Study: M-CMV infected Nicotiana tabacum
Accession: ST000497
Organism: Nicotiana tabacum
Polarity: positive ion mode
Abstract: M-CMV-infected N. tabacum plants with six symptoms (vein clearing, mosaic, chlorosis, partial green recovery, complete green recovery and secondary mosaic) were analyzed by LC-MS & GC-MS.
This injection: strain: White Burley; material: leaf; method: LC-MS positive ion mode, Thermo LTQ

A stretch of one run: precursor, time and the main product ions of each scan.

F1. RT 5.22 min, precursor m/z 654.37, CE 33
[492.23,4] | [457.10,100] | [456.44,22] | [354.92,22] | [253.10,11]

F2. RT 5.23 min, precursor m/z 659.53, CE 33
[557.41,2] | [498.37,22] | [497.39,100] | [396.45,1] | [395.31,6]

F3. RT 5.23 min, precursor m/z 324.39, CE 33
[307.41,8] | [306.33,100] | [305.30,31] | [304.54,5] | [288.38,20] | [287.33,19] | [286.36,10] | [280.31,9] | [278.23,3] | [262.44,6] | [261.33,6] | [260.34,3] | [259.43,4] | [258.37,4] | [250.37,3] | [245.24,3] | [244.23,7] | [243.22,4] | [239.34,5] | [235.32,5] | [228.24,3] | [221.24,9] | [220.20,4] | [218.23,3] | [207.29,5] | [177.27,3] | [112.99,7] | [99.89,27]

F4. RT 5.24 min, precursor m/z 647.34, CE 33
[325.44,3] | [324.46,100] | [323.44,10] | [306.44,3]

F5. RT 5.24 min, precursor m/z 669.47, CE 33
[347.43,3] | [346.32,100] | [345.32,21] | [344.41,2]

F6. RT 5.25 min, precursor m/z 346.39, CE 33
[346.51,15] | [331.51,6] | [329.19,60] | [328.24,52] | [327.32,100] | [317.46,17] | [315.28,15] | [312.93,11] | [311.08,27] | [301.59,14] | [300.28,11] | [286.72,16] | [284.65,14] | [282.98,48] | [275.32,8] | [267.42,11] | [262.64,7] | [261.45,6] | [240.27,11] | [211.10,15] | [209.04,11] | [203.15,34] | [182.28,8] | [171.06,5] | [153.17,7] | [143.04,6] | [135.22,19] | [121.15,10]

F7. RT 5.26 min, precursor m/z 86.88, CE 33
[86.97,100] | [86.01,11]

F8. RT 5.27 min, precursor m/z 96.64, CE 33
[96.90,100] | [68.89,1]

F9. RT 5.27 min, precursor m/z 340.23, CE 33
[323.34,4] | [322.30,100] | [321.67,18] | [312.23,3] | [305.30,15] | [304.45,20] | [287.21,88] | [283.28,1] | [269.35,17] | [261.22,53] | [259.34,4] | [255.33,1] | [247.30,2] | [243.23,23] | [241.41,1] | [229.31,8] | [227.21,3] | [221.35,5] | [213.37,2] | [203.24,14] | [195.11,6] | [179.22,2] | [177.23,7] | [163.12,2] | [159.20,2] | [137.13,4] | [123.09,1] | [111.01,2]

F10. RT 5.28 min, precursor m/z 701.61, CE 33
[684.48,2] | [683.42,7] | [599.34,3] | [498.45,20] | [497.43,100] | [396.22,2] | [395.26,9] | [227.09,1]

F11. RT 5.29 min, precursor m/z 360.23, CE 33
[342.95,100] | [342.34,16] | [341.23,2] | [301.39,1] | [297.25,3] | [163.09,17]

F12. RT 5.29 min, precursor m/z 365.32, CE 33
[348.17,2] | [347.24,4] | [334.26,2] | [333.26,5] | [332.09,1] | [320.24,3] | [319.24,4] | [315.01,3] | [244.08,14] | [243.21,100] | [228.05,2]

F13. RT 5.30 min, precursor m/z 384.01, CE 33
[374.59,7] | [367.20,6] | [366.31,29] | [365.32,49] | [364.67,7] | [356.13,6] | [355.25,11] | [352.33,13] | [351.25,100] | [347.37,9] | [339.49,8] | [337.30,13] | [326.49,8] | [325.28,8] | [323.26,6] | [319.22,8] | [315.39,35] | [314.77,13] | [303.17,20] | [299.10,8] | [285.32,12] | [272.15,11] | [271.15,7] | [269.25,6] | [260.61,10] | [247.11,8] | [197.36,14] | [175.09,11]

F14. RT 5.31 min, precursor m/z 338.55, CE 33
[322.38,17] | [321.35,100] | [320.23,9] | [319.34,7] | [304.49,11] | [303.42,65] | [282.23,4] | [268.32,8] | [254.32,7] | [240.29,6] | [226.14,6] | [212.37,5] | [205.25,2] | [198.19,3] | [195.13,3] | [191.19,3] | [184.19,3] | [181.30,2] | [177.18,5] | [170.16,3] | [167.04,2] | [165.23,2] | [163.12,5] | [156.18,4] | [149.20,5] | [135.10,4] | [121.08,2] | [109.02,2]

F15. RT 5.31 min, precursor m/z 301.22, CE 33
[284.25,1] | [283.29,15] | [282.34,3] | [272.32,1] | [256.28,1] | [255.22,10] | [246.20,12] | [245.06,100] | [244.46,1] | [241.27,1] | [217.13,1] | [173.08,2] | [171.08,8]

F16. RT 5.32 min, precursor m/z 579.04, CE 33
[301.26,100]

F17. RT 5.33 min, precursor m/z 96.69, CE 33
[96.95,100] | [95.89,81]

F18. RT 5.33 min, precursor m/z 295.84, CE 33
[279.13,7] | [278.21,17] | [277.22,100] | [263.25,5] | [261.31,2] | [260.31,1] | [259.34,7] | [250.83,5] | [242.29,1] | [241.25,5] | [233.92,2] | [232.74,10] | [231.23,2] | [226.88,34] | [221.25,2] | [217.28,2] | [197.24,1] | [193.25,3] | [191.19,5] | [179.20,2] | [175.12,2] | [173.16,3] | [168.92,2] | [159.11,1] | [153.01,2] | [150.83,3] | [137.15,7] | [123.01,3]

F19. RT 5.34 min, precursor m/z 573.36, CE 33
[555.43,35] | [554.40,24] | [545.36,10] | [542.73,18] | [541.91,16] | [540.79,9] | [540.19,15] | [537.64,18] | [521.64,9] | [518.52,11] | [511.43,19] | [491.05,17] | [485.71,19] | [484.61,10] | [469.94,10] | [439.28,9] | [436.99,14] | [383.44,21] | [371.74,22] | [361.38,11] | [358.47,9] | [349.19,10] | [309.01,10] | [302.34,31] | [301.37,17] | [295.30,13] | [294.25,100] | [293.07,42]

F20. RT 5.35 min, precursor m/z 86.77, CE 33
[86.89,100] | [85.90,7]

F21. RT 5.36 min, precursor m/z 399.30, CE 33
[342.33,1] | [300.30,2] | [299.16,100] | [225.20,1] | [199.03,29] | [142.97,1]

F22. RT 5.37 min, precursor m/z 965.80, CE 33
[907.74,2] | [804.82,4] | [803.67,8] | [688.59,11] | [687.57,41] | [682.55,27] | [681.54,100] | [525.60,3] | [520.69,2] | [519.52,8] | [405.29,3] | [347.32,1]

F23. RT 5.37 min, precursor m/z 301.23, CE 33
[284.34,5] | [283.27,53] | [282.34,100] | [272.45,1] | [269.49,1] | [268.77,3] | [267.73,1] | [265.26,2] | [255.22,2] | [246.18,3] | [245.05,21] | [241.27,11] | [171.10,1] | [103.94,2]

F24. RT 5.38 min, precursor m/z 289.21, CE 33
[272.05,3] | [271.15,100] | [245.38,5] | [233.27,1] | [231.31,17] | [229.27,3] | [215.15,6] | [205.17,2] | [203.18,2] | [201.27,3] | [191.11,2] | [189.14,2] | [187.09,2] | [179.13,1] | [177.19,1] | [175.15,2] | [173.07,1] | [165.19,2] | [163.06,2] | [161.06,3] | [159.14,1] | [149.13,2] | [147.13,2] | [135.06,3] | [133.13,3] | [122.98,2] | [109.06,2] | [94.84,2]

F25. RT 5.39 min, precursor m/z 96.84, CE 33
[97.00,20] | [95.91,100]

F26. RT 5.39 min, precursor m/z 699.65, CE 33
[538.55,26] | [537.57,100] | [421.33,3] | [365.24,5] | [347.22,2]

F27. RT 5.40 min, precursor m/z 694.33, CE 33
[677.86,4] | [676.90,18] | [675.75,16] | [674.59,5] | [665.61,4] | [663.63,56] | [661.77,11] | [660.83,4] | [659.32,53] | [519.52,9] | [515.21,17] | [514.50,30] | [499.68,7] | [497.46,100] | [483.62,6] | [479.65,4] | [469.54,21] | [467.45,10] | [461.40,6] | [437.64,4] | [425.38,7] | [409.44,4] | [353.28,71] | [335.65,13] | [335.03,7] | [325.31,6] | [261.38,9] | [243.40,7]

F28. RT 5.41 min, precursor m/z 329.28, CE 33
[312.29,20] | [311.27,100] | [310.13,2] | [297.26,1] | [271.37,1]

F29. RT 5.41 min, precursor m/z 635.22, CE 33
[617.62,1] | [616.73,6] | [329.31,100]

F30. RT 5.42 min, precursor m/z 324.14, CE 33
[308.38,13] | [307.28,16] | [306.33,100] | [305.31,52] | [295.41,11] | [292.19,11] | [291.15,29] | [288.39,19] | [287.36,20] | [286.43,13] | [280.34,10] | [279.30,7] | [277.28,6] | [271.34,7] | [262.63,6] | [261.37,8] | [250.45,6] | [244.41,11] | [239.34,7] | [235.31,6] | [225.23,6] | [219.17,7] | [218.25,10] | [197.23,6] | [195.18,5] | [163.17,6] | [113.08,11] | [99.90,16]

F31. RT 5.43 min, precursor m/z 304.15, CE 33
[286.83,100] | [285.60,3] | [271.27,2] | [199.10,20] | [110.94,2]

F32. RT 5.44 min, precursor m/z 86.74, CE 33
[87.02,100] | [86.09,12]

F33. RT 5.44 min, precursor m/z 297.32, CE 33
[279.19,100] | [261.18,1] | [183.25,7] | [169.09,2]

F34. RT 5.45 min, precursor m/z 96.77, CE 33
[97.00,15] | [95.94,100]

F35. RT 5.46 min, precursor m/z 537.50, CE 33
[524.15,4] | [521.06,23] | [520.15,27] | [518.91,100] | [505.10,10] | [504.19,20] | [503.25,50] | [491.08,6] | [487.52,3] | [481.49,7] | [468.44,6] | [449.64,4] | [416.51,4] | [415.23,4] | [377.43,4] | [376.35,16] | [375.40,63] | [319.30,4] | [299.36,6] | [298.64,17] | [292.91,4] | [283.22,11] | [282.12,19] | [281.10,61] | [260.01,4] | [259.10,68] | [202.91,48] | [185.05,10]

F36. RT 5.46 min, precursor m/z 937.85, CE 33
[776.77,3] | [775.75,10] | [682.60,30] | [681.51,100] | [660.56,13] | [659.58,51] | [520.52,1] | [519.46,7] | [497.55,4] | [405.33,2] | [347.19,2]

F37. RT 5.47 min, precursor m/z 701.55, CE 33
[684.47,7] | [683.39,100] | [682.76,13] | [681.43,5] | [540.59,21] | [539.52,84] | [431.41,1] | [430.34,3] | [429.29,14] | [421.11,2] | [375.27,1] | [365.39,4] | [358.38,2] | [357.28,6] | [347.28,2]

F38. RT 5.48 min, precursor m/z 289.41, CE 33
[271.30,100] | [245.26,11] | [233.14,6] | [231.25,24] | [229.21,4] | [219.12,2] | [215.21,8] | [205.27,4] | [203.29,3] | [201.30,4] | [191.10,2] | [189.19,3] | [187.20,3] | [179.14,4] | [177.21,3] | [165.09,3] | [163.16,3] | [161.03,5] | [149.11,3] | [147.11,3] | [135.12,5] | [133.14,5] | [123.02,4] | [121.05,2] | [119.01,3] | [111.07,2] | [109.11,2] | [95.06,3]

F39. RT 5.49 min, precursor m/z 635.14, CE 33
[329.38,100]

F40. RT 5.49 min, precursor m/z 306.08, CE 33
[289.37,100] | [288.27,10] | [287.31,2] | [271.34,54] | [261.26,3] | [233.21,19] | [231.29,8] | [229.32,3] | [219.18,1] | [215.16,14] | [205.24,7] | [203.20,2] | [201.26,2] | [187.16,2] | [179.11,5] | [177.12,2] | [175.27,2] | [173.27,1] | [165.10,2] | [163.17,1] | [161.16,2] | [159.00,2] | [149.14,1] | [147.11,2] | [132.99,2] | [123.06,3] | [118.98,2] | [111.06,2]

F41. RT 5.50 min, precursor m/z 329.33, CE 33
[312.96,2] | [312.31,22] | [311.41,100] | [310.69,22] | [298.27,1] | [297.21,2] | [296.49,6] | [293.37,1] | [283.51,5] | [282.37,35] | [272.24,3] | [201.23,1] | [199.28,1] | [196.94,2] | [137.07,2] | [100.03,2]

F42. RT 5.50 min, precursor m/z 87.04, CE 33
[86.80,100] | [68.92,1] | [54.91,1]

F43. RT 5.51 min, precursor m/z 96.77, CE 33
[96.95,20] | [95.85,100]

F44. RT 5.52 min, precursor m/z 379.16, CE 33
[361.86,100] | [360.74,2] | [250.14,96]

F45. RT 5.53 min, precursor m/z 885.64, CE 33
[858.94,6] | [857.85,16] | [825.85,1] | [608.45,26] | [607.41,100] | [606.78,8] | [580.57,2] | [579.40,5] | [575.42,3] | [548.42,13] | [547.42,52] | [282.98,4]

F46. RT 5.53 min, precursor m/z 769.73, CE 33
[520.45,10] | [519.46,40] | [492.46,23] | [491.32,100]

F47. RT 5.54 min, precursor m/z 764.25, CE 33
[747.22,2] | [745.90,3] | [733.67,33] | [730.17,2] | [729.51,4] | [718.46,2] | [717.48,2] | [585.67,100] | [567.71,12] | [549.51,2] | [529.54,2] | [521.49,2] | [519.44,9] | [515.49,3] | [511.65,2] | [501.45,3] | [493.58,3] | [487.26,3] | [483.61,2] | [475.57,2] | [461.47,2] | [455.39,3] | [433.39,2] | [431.26,2] | [361.60,2] | [337.38,3] | [335.25,6] | [309.27,3]

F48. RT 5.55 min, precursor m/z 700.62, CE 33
[683.35,100] | [682.60,9] | [681.62,11] | [681.00,5] | [430.46,11] | [429.38,58] | [413.10,1] | [411.46,1] | [385.35,2] | [375.28,4] | [358.31,4] | [357.25,20] | [269.28,3]

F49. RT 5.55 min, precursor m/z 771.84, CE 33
[703.59,1] | [521.39,7] | [520.42,40] | [519.38,23] | [494.39,2] | [493.44,21] | [492.37,100] | [491.39,71]

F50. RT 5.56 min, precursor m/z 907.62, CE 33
[770.86,1] | [630.48,4] | [629.33,19] | [627.72,1] | [597.24,3] | [554.37,32] | [553.30,100] | [287.11,6]

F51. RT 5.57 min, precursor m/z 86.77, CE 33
[86.93,100] | [85.99,8]
